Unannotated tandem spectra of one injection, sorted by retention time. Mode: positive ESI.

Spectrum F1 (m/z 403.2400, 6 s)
123.0704  85
137.0827  68
197.0061  99
211.1040  80
213.1216  68
255.1902  99
271.2078  158
273.1790  92
283.2552  440
304.9349  136
315.1844  82
329.1684  265
343.1908  199
345.1705  70
357.1945  149
358.1329  93
359.2794  127
367.3935  202
368.3128  191
384.2088  109
385.1964  999
386.1887  987

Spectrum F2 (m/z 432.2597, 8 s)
99.0932  94
113.1365  62
123.1454  89
157.1326  53
303.2803  93
313.2090  94
321.1309  91
323.1074  80
335.1738  89
345.1714  113
356.2018  55
373.1247  144
375.3551  120
382.2201  68
387.3592  56
388.2288  80
389.3553  88
397.2709  155
398.3076  216
414.3109  68
415.2878  695
416.2399  999

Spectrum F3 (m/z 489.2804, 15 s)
123.0745  94
269.2693  104
271.1315  92
281.1803  150
285.0461  110
359.2031  152
361.1599  90
369.1678  116
391.1157  235
400.9440  203
412.3143  104
415.2675  177
429.3274  230
431.2272  230
445.4557  110
453.1557  148
454.3273  236
470.7001  327
471.3063  928
472.2959  812
480.7556  999
489.2799  992

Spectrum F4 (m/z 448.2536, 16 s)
97.1309  69
109.1031  80
111.1203  85
113.0453  101
115.1436  130
123.0669  117
125.0711  67
141.1399  95
153.0941  64
157.0926  103
169.1391  184
171.1390  64
187.2135  81
204.1132  85
243.0928  61
318.2251  294
371.3430  111
385.3442  82
413.2609  309
429.4121  68
430.3752  247
431.2685  999

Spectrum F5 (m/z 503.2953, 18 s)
123.1475  132
224.9825  91
255.1220  83
273.3042  85
285.1440  82
286.2399  162
371.2757  150
373.3076  332
383.2357  230
399.2678  96
404.9551  309
415.2574  160
429.2393  97
431.3134  85
443.2995  157
445.2797  299
459.4379  95
467.3117  141
468.3477  213
485.2113  999
486.2591  860
494.8541  104

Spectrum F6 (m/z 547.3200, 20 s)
229.1897  93
303.2007  130
357.2226  113
374.0143  119
387.2512  101
417.3017  619
427.3044  196
431.3092  103
449.1293  233
459.4013  142
470.3953  125
473.3074  99
487.2120  336
489.3614  208
501.3593  132
503.2976  230
512.2838  273
515.3287  126
528.6299  561
529.4059  999
530.3287  553
538.5822  219

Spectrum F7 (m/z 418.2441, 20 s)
123.1132  69
127.1511  78
149.0662  72
233.1965  72
275.1629  180
299.2151  76
305.0988  87
319.1950  88
321.1785  76
331.2208  131
342.1559  65
345.2808  96
359.2766  144
361.2521  101
373.3784  119
374.2758  104
375.2805  136
383.2550  75
384.2776  124
391.3168  70
401.2441  999
402.2672  711

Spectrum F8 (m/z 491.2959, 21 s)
111.1299  118
113.0165  104
115.0793  62
123.1369  133
125.0934  82
137.0643  68
139.1604  67
141.1322  63
157.0013  196
248.1064  64
362.2682  338
411.2116  54
415.1981  83
425.2936  66
429.3272  93
432.3025  284
447.4158  74
457.2861  217
473.3761  103
474.4043  857
475.2704  693
491.2895  999

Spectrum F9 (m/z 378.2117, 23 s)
95.0810  177
97.0406  568
99.0257  808
101.1247  396
109.0332  168
113.1135  497
115.1465  668
121.0595  136
123.1347  206
141.0384  365
142.1124  200
155.1024  180
157.0527  576
159.1430  156
191.0522  188
231.1523  208
248.1865  455
318.2171  180
332.2866  129
343.2928  349
360.2897  747
361.2162  999

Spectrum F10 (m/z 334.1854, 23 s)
97.1160  324
101.0698  238
109.0937  114
111.1440  113
113.1304  153
115.0487  196
123.1546  102
131.1298  118
139.1295  57
155.1396  47
157.1409  129
167.1202  95
169.0706  195
171.0663  253
215.2460  94
267.2625  48
271.0989  51
274.3058  64
288.2057  49
299.2453  153
316.2761  413
317.2539  999

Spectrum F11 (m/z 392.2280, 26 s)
99.0576  257
101.0864  111
113.0698  258
115.0716  138
123.1036  105
125.0785  65
127.0167  102
141.1246  138
153.1012  72
157.0413  291
169.2139  78
171.2141  90
262.1701  68
279.2279  81
280.1959  82
329.2394  112
341.1878  105
356.3268  83
357.1934  369
373.2287  82
374.2035  523
375.1724  999

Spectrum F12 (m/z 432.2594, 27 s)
99.0773  90
109.0587  58
123.1249  64
137.0833  58
156.8681  66
235.1142  59
289.2186  64
313.1508  83
319.2842  85
320.9349  106
335.2495  64
345.2254  100
356.2454  87
373.1888  145
375.3139  84
382.1988  46
387.3587  74
389.2141  79
397.3603  73
398.2740  180
415.2727  759
416.2243  999

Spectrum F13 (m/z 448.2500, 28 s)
97.0255  128
99.0789  140
101.0751  83
109.0748  139
111.0782  92
113.0857  126
115.0667  144
123.0471  153
127.0672  90
139.1022  82
141.0064  114
157.0820  133
169.0775  294
187.1891  93
243.2134  83
318.2305  411
371.1700  182
385.3048  122
403.2547  97
413.2720  447
430.5078  376
431.2840  999

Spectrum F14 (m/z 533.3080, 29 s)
255.1819  125
305.1786  102
343.0565  160
359.2908  108
403.3111  500
413.1166  147
435.1761  165
445.2885  239
457.3480  152
459.2887  127
473.2355  295
475.3184  268
487.4877  108
488.5187  110
489.4429  129
497.2798  117
498.2911  440
515.2679  996
516.2688  651
522.1382  118
524.8138  727
533.3040  999

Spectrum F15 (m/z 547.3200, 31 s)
123.0933  110
211.1763  100
321.1354  88
341.1209  116
357.1737  110
359.2383  111
373.0596  91
401.1912  202
417.2331  469
427.2619  204
449.1615  248
459.3426  158
470.2473  88
485.3174  116
487.3497  211
489.2626  340
503.5232  114
512.3306  328
515.3842  91
528.5534  319
529.3315  999
530.3472  622

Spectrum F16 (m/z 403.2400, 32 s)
97.1245  69
255.2743  81
271.2280  142
273.1364  95
283.2009  312
284.2631  77
305.1830  96
313.1838  54
326.3341  77
329.3189  203
339.2619  60
343.2538  220
345.2885  59
357.3641  103
358.3328  117
359.3036  62
367.4082  132
368.2993  79
375.3764  83
384.4052  129
385.2982  999
386.2523  738

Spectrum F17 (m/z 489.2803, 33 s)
169.0852  128
181.0368  85
211.2227  86
269.1918  82
283.1849  109
359.3211  217
369.1818  147
391.2243  86
401.3285  126
407.3157  82
412.3220  123
417.2177  77
427.3458  90
429.3162  127
431.3327  185
443.3777  117
445.2916  118
454.3279  270
471.2137  999
472.3296  796
480.8085  796
483.3709  77

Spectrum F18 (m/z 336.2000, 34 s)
97.1119  87
99.1104  54
101.1186  83
109.1240  53
115.0577  92
123.1636  144
138.0550  51
157.0981  52
222.1716  118
236.2015  53
248.2269  106
276.0962  179
277.0777  71
278.2515  93
285.2152  52
290.2356  54
300.2645  122
301.2377  137
308.2326  54
317.3875  52
318.3341  999
319.2085  634

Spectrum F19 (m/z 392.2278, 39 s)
99.0291  218
101.1301  74
111.1400  65
113.1077  237
115.1019  135
123.0535  107
127.1628  101
131.1249  79
149.0542  148
155.1760  71
156.9675  277
167.1970  98
171.1814  90
262.1807  73
329.1478  159
332.3284  74
341.3001  100
356.1499  66
357.2777  329
373.2922  97
374.2831  555
375.1615  999

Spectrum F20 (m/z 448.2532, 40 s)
98.9431  150
109.0445  109
111.0754  89
113.1098  169
115.1035  186
123.0572  120
125.1371  95
141.1862  124
157.0126  144
169.0713  259
171.0454  70
187.0756  95
204.1389  95
318.2189  402
371.2344  128
381.3153  77
385.2242  105
403.3092  86
413.1589  301
429.2312  74
430.4198  359
431.2075  999

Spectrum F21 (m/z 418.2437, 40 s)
95.9792  460
97.0646  636
106.9724  520
123.0410  884
123.0798  999
169.0858  551
209.0269  485
222.0867  593
275.8808  582
294.8239  572
363.8620  557

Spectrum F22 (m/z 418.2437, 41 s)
99.1334  57
109.1502  53
123.1265  67
127.1550  92
275.1677  80
289.3100  90
293.0938  62
299.1930  72
305.3583  53
319.1792  62
342.2966  63
359.1314  185
361.0709  195
363.1859  56
373.1897  87
374.1930  95
375.2049  61
377.2845  58
383.2963  127
384.2341  174
401.2676  999
402.2424  537

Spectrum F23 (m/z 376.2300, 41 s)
97.1003  101
99.0479  320
109.1412  40
111.0424  66
113.0977  87
123.1383  84
125.1619  42
127.1571  44
137.1084  39
141.1154  50
157.0251  496
169.1792  101
246.2295  43
299.2361  73
313.2438  52
316.2419  44
331.2705  54
340.3597  43
341.1923  337
357.3988  38
358.4369  164
359.1831  999

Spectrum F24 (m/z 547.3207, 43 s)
211.0238  79
245.1807  78
269.1964  94
271.0603  80
303.2227  103
357.3096  76
359.2538  94
374.3045  106
415.1755  103
417.2100  401
419.2622  81
427.2685  178
449.1501  188
471.2923  97
487.2670  283
489.4282  226
501.2125  153
503.2758  82
512.3574  264
528.6780  364
529.3835  999
530.2441  539

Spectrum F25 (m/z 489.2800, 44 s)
123.1606  146
235.2094  83
267.2641  94
269.2850  96
285.1971  92
358.3638  84
359.3927  266
369.2793  146
391.1700  199
401.2074  252
427.4115  90
429.1183  139
431.3543  82
443.3796  117
444.3722  103
445.3321  91
453.3778  136
454.3308  256
461.3279  82
471.4211  999
472.3195  810
480.9109  822

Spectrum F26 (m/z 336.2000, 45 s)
101.0825  61
113.0874  73
115.1277  98
121.1382  52
123.1382  76
131.1422  47
157.1162  63
164.1213  57
169.1625  61
177.9490  49
180.1663  52
194.2327  47
204.2068  59
222.2178  70
248.2493  84
276.1505  89
278.1337  140
290.1960  71
292.2164  47
301.1696  180
318.1761  999
319.0841  330

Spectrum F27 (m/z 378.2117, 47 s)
95.1063  234
97.0359  439
99.1211  952
111.0206  288
113.1348  583
115.0587  736
123.0875  276
125.0076  135
137.1503  135
141.1454  351
142.0891  224
155.1315  173
157.1524  813
171.1712  184
248.0851  459
257.0253  118
315.1939  242
318.2732  116
343.2816  359
359.6600  558
360.3480  643
361.2696  999

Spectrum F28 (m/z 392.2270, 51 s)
97.1279  167
99.0997  215
101.1350  71
109.1252  71
111.0903  114
113.0784  280
115.0324  123
123.0683  101
127.0598  64
141.0965  65
149.0578  64
153.1084  72
157.1364  309
171.0954  73
262.1256  104
280.2320  87
329.2571  90
332.1763  79
341.1977  101
357.1717  281
374.2433  512
375.1546  999

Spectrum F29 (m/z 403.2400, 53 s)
99.0628  69
123.1481  75
255.0828  121
271.1893  176
273.0456  85
283.1903  322
284.1949  100
305.0049  95
315.1979  134
329.2435  212
339.1245  94
343.1933  207
345.1467  87
357.2267  215
358.2611  84
359.2133  77
361.2242  122
367.2838  148
368.3031  195
384.2522  142
385.2784  999
386.2981  667

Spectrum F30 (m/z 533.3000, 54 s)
122.9277  96
283.1530  88
327.2418  91
329.3181  109
343.2142  126
403.2857  254
413.1762  144
429.3320  94
435.0611  256
445.3409  177
457.3481  100
459.3524  134
473.2581  264
475.3778  278
487.4386  114
497.2800  121
498.2534  299
515.2209  999
516.2324  556
521.8309  101
524.7726  494
525.4461  100

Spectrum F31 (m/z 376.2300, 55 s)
99.0645  313
101.0924  30
109.0286  32
113.0823  66
115.1282  41
125.0976  48
127.0812  29
141.1541  45
153.1466  39
157.0854  418
169.0310  54
171.1389  39
246.2198  36
299.1382  69
313.2520  41
316.2526  43
325.3025  29
331.3191  53
341.2023  341
357.4191  36
359.0540  999
359.7969  28

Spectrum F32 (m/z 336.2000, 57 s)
111.0940  81
113.1234  82
115.1177  145
123.1237  135
131.0267  160
139.0407  58
141.0799  78
164.2086  151
179.1167  44
204.1589  60
222.2116  103
248.2679  56
273.1614  106
276.2639  81
278.2881  119
290.2826  90
294.3311  70
300.1616  49
301.2176  110
308.3806  52
318.2854  999
319.2530  527

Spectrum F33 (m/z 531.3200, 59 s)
255.0448  163
325.1239  184
327.1695  340
341.1276  252
357.1501  147
369.0434  175
371.1237  150
385.1988  190
399.1867  239
401.1336  849
411.1819  190
433.1225  408
443.3633  265
457.2599  332
471.2080  514
473.2849  342
485.3663  164
495.3232  157
496.2856  438
512.7003  328
513.3149  949
514.2361  999

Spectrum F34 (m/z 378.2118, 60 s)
97.0608  526
99.0034  626
101.1403  333
109.1213  142
111.1148  240
113.1092  498
115.0870  549
123.1378  270
131.1595  136
139.1373  193
141.0742  371
142.1348  174
157.0438  708
159.1680  136
171.1652  172
248.1324  511
287.1821  132
327.3088  114
333.1505  119
343.2349  224
360.3803  940
361.1789  999

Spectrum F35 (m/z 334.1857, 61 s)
97.0896  326
101.1270  245
109.0338  128
111.1270  104
113.0849  179
115.1519  110
123.0544  63
131.1232  79
141.1097  109
155.1134  92
157.1041  141
165.2156  58
167.1776  65
169.0901  238
171.1865  186
204.2595  85
215.2160  54
289.2616  75
298.3128  93
299.2730  142
316.3233  398
317.1335  999

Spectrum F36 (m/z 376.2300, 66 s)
97.0914  147
99.0888  400
101.1132  44
113.1464  91
115.1294  86
123.1446  75
125.1103  56
127.1452  49
139.1440  51
141.1245  49
153.1078  54
157.0885  556
169.1039  94
215.1234  45
229.1508  50
246.1950  48
299.1449  68
313.2674  68
316.2627  61
331.0168  70
341.2076  420
359.2089  999

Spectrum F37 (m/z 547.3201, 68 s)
269.2342  80
327.1172  83
333.1895  84
361.1854  86
387.3044  81
401.2610  92
417.2321  513
427.2639  191
449.1993  159
459.2916  186
473.2650  85
485.4120  79
487.2354  284
489.2860  237
501.3591  138
503.3650  144
511.3052  149
512.3057  240
515.2717  94
528.6279  332
529.3779  999
530.2945  602

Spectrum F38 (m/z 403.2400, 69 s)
137.1609  75
157.1982  64
169.0805  96
181.1032  69
183.0774  105
197.1224  66
255.1420  136
271.1470  79
283.2448  280
305.0854  119
326.2478  101
329.2190  237
343.2408  183
357.1545  212
358.2575  93
359.2008  71
361.2715  80
367.2633  143
368.2809  92
384.3266  160
385.2201  999
386.2318  876

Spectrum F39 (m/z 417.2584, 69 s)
97.0714  60
99.0566  155
101.0966  34
109.0988  35
111.1406  52
113.1059  78
157.1524  86
169.1584  47
171.0963  53
181.2015  48
213.2123  32
337.2911  33
341.1606  122
343.3169  35
355.2963  71
358.3339  84
367.2714  42
373.3765  98
382.7307  65
383.3447  266
400.2706  221
401.2495  999

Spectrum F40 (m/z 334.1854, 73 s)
97.1103  258
99.1104  193
101.0756  333
111.1417  142
113.1013  242
123.1124  145
131.0482  92
149.1550  249
155.1897  114
157.0560  181
167.1006  210
169.1299  220
171.1421  244
185.1529  77
215.2656  75
257.1988  93
267.1302  93
274.2374  133
288.8938  77
299.2924  225
316.2674  482
317.2376  999

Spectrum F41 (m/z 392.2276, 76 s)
97.0949  206
99.0643  340
101.0976  120
109.1106  81
111.1055  90
113.0370  240
115.1515  184
123.0907  126
125.1049  86
127.1618  82
149.0670  102
157.0677  323
169.1578  91
171.1686  76
280.1864  89
329.3072  128
332.2661  179
341.2457  117
356.3500  89
357.2487  330
374.4174  468
375.2422  999

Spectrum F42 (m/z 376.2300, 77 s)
95.0635  44
97.0583  140
99.0535  394
111.1035  58
113.0321  116
115.1172  82
123.1028  74
125.0666  50
127.1597  34
141.1082  70
157.0930  537
169.1147  109
171.1402  59
246.1615  56
299.2446  81
301.1434  63
313.2017  61
316.2827  65
341.1661  434
357.2000  43
358.3829  263
359.1755  999

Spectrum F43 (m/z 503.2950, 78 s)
181.1696  76
265.2569  106
286.2050  79
297.1540  111
313.2245  106
371.2131  124
373.2532  180
383.2751  114
403.1692  88
405.1350  219
415.3044  217
429.2892  150
431.1576  78
439.2148  126
440.3182  96
443.3991  139
445.2705  304
467.3406  93
468.3105  217
485.2197  841
486.2795  999
492.3307  100

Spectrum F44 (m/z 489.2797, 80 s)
269.2494  115
283.1670  73
316.3294  85
357.2304  132
359.3527  141
369.0826  94
389.2768  209
391.1417  109
399.2646  98
401.1328  292
415.2972  160
426.1961  87
429.3086  190
431.2572  258
443.3805  103
444.3947  94
445.3010  145
453.2960  126
454.2677  357
471.3051  999
472.2957  825
480.8838  670

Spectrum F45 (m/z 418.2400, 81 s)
99.1024  132
101.0986  50
109.1085  42
113.1016  85
123.1315  61
125.1156  39
127.1454  43
141.1797  39
153.1384  38
157.0346  140
169.1662  56
171.1564  43
288.1893  59
341.2476  167
355.3415  99
358.2767  74
367.1850  39
373.2518  69
383.2665  292
399.4774  68
400.4282  292
401.2426  999

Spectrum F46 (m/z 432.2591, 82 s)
109.1360  42
127.1347  42
171.0700  42
302.2143  45
303.2406  90
313.1489  97
320.9750  48
323.0030  86
335.1012  76
345.3491  62
356.3403  64
369.3706  49
373.1151  159
375.0220  65
387.2839  85
388.2440  58
389.2960  46
391.1701  49
397.3300  80
398.2776  165
415.1726  811
416.2080  999

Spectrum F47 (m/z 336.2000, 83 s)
101.0872  91
111.1229  54
113.0993  96
124.0287  70
127.0568  72
131.0293  61
162.1796  54
171.2140  52
189.1766  57
208.1787  66
222.2442  72
248.2637  128
269.2389  61
273.2107  57
276.1490  153
278.2650  89
290.0898  178
294.2209  59
300.1813  140
301.2441  150
318.2359  999
319.1724  351

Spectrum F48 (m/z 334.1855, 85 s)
99.1098  218
101.0717  316
109.1236  202
113.1227  318
123.0803  151
127.1256  70
149.1033  124
157.0323  236
167.1623  190
169.1570  220
171.0949  283
181.1201  64
199.1984  76
204.1688  132
215.2575  116
225.0909  63
249.1055  78
259.1595  72
274.1394  132
288.3364  130
299.2558  108
317.1573  999

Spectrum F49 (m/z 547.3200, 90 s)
123.0822  149
343.2715  120
357.2552  164
361.0579  85
373.2262  91
417.2967  577
427.1954  177
433.3009  117
443.1905  91
449.1048  326
459.2663  182
471.2618  88
473.2731  125
487.3025  411
489.3210  221
501.3096  104
503.3898  116
512.3029  396
528.4871  414
529.3442  999
530.3478  694
538.5587  176

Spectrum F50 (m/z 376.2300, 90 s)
97.0938  124
99.0625  398
109.1046  51
111.1226  63
113.1131  112
115.1508  55
123.0890  68
127.1634  51
141.1698  46
157.0381  526
169.1348  100
171.1387  48
183.2245  42
215.1970  44
246.2082  42
299.1405  91
313.2589  72
316.1977  47
331.2979  61
341.1474  358
358.4355  233
359.2156  999

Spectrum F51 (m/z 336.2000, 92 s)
97.0965  107
99.1152  64
101.1209  67
111.1061  50
115.1419  80
131.1320  72
137.1041  48
141.1021  52
206.2266  54
218.2478  44
222.1023  89
232.2115  39
248.2846  93
275.9857  74
278.2410  86
290.2541  109
292.3308  45
294.3007  37
300.3119  51
301.2427  90
318.2419  999
319.2149  395

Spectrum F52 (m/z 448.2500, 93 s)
97.0589  138
99.0122  158
109.1484  159
111.1345  83
113.0569  118
115.1198  137
123.0347  176
127.1219  87
139.1099  67
141.0643  95
155.1749  68
157.0897  143
169.1569  302
204.0753  113
318.2647  338
371.1558  141
381.3096  103
385.2005  145
413.2168  327
429.3243  69
430.4449  278
431.2309  999

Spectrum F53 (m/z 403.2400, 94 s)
99.1036  55
123.1019  85
255.2231  148
259.2568  58
269.1006  63
271.1198  188
275.2427  60
291.1855  58
305.1139  175
325.2111  88
329.2709  228
341.1938  77
343.3079  133
345.3075  95
357.2920  215
358.3898  79
361.3947  86
366.3556  60
367.3366  155
368.2615  75
385.2970  999
386.2928  744

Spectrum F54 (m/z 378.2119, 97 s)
97.0383  463
99.0471  528
101.1226  274
109.1461  156
111.1376  169
113.1067  348
115.0819  581
123.1505  317
137.1082  227
141.1451  251
151.1877  121
157.0291  291
171.1689  198
231.0954  149
248.2251  348
317.6637  98
318.3386  135
327.2065  147
332.2709  117
343.1623  334
360.2531  850
361.1375  999

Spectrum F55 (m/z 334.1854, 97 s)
97.1196  355
99.1289  198
101.0559  319
109.0863  120
113.1454  230
115.1021  248
123.1177  103
125.1398  83
131.0723  104
141.1652  80
149.1811  159
157.1394  150
167.2159  183
169.1000  458
171.1841  253
204.1605  104
215.2721  67
274.3105  94
283.2264  70
299.2215  153
316.2317  604
317.1790  999

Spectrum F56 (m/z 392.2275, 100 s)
97.0568  210
99.0682  259
101.0851  117
109.0485  81
111.0474  97
113.0667  203
115.0353  104
123.1257  88
141.1668  69
148.9997  81
157.0372  267
169.0984  89
171.0193  100
329.1532  106
334.1134  79
341.2968  122
347.1563  92
356.4133  95
357.2145  283
373.2026  76
374.2927  607
375.2100  999

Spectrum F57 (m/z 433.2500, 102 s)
99.0411  73
123.1527  77
279.2021  46
289.1425  69
319.2067  55
320.9750  74
323.0157  56
333.3406  40
335.1242  70
345.3426  59
356.3156  39
370.2582  53
371.4053  41
373.3645  150
375.3287  82
387.3167  58
388.3445  59
389.2943  112
397.1658  85
398.2462  174
415.2417  757
416.2566  999

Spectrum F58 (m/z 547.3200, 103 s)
229.2754  97
267.1845  84
342.3018  90
343.2423  93
345.1601  92
359.1059  83
417.3518  330
443.3037  130
449.1561  278
459.2326  151
471.3162  113
484.3772  95
485.4900  115
487.3319  280
489.2943  245
501.2639  100
503.3837  127
511.4419  119
512.3586  263
528.7707  685
529.4597  999
530.3170  630

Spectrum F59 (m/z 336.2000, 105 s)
97.0996  126
99.0581  71
111.1372  48
113.0702  139
115.0593  155
123.1153  72
131.1117  81
141.0871  104
162.2043  69
204.1937  77
208.1489  75
222.2181  83
248.2641  135
276.1183  151
278.2393  95
285.1312  68
290.1902  68
294.1382  55
300.1350  115
301.2232  66
318.2143  999
319.1407  416

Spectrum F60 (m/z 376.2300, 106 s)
97.0475  155
99.0269  399
101.1070  50
109.1029  44
111.1249  75
113.1145  126
115.1058  78
123.0708  76
124.9495  60
141.0960  53
157.0537  619
169.1454  84
170.9390  49
215.1113  43
299.1551  102
313.2254  56
316.2416  46
331.2152  68
341.1447  390
357.3515  59
358.3427  185
359.1683  999

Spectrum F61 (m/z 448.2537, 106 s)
97.0656  140
99.0479  132
109.1461  116
111.0559  88
113.0969  124
115.1416  164
123.1180  119
125.1153  65
139.1600  70
157.0878  143
169.1199  289
187.1034  81
204.1227  83
318.2181  289
371.2206  118
381.2530  60
385.3029  64
397.2782  85
403.2982  77
413.2458  281
430.1524  231
431.2155  999

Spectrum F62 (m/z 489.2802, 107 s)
211.1286  88
247.1554  95
255.1154  96
299.1879  84
313.2205  84
359.2406  185
369.1812  100
385.3874  79
391.1937  98
401.2934  200
415.2869  90
427.2445  81
429.2328  179
431.4060  134
443.5025  133
453.2899  135
454.3327  217
470.4224  158
471.3006  999
472.3086  998
480.3120  87
480.9340  631

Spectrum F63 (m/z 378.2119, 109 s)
97.1264  327
99.0419  702
101.0924  270
111.0598  299
113.0663  254
115.1255  459
123.0318  219
137.0788  93
141.1208  284
142.1402  102
157.1517  456
159.1721  146
171.1342  91
231.1676  155
248.2519  282
290.2648  100
311.3149  94
315.2576  99
343.2924  120
359.2986  83
360.1923  672
361.1455  999

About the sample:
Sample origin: Homo sapiens
Mass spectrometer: LTQ Velos ETD
Study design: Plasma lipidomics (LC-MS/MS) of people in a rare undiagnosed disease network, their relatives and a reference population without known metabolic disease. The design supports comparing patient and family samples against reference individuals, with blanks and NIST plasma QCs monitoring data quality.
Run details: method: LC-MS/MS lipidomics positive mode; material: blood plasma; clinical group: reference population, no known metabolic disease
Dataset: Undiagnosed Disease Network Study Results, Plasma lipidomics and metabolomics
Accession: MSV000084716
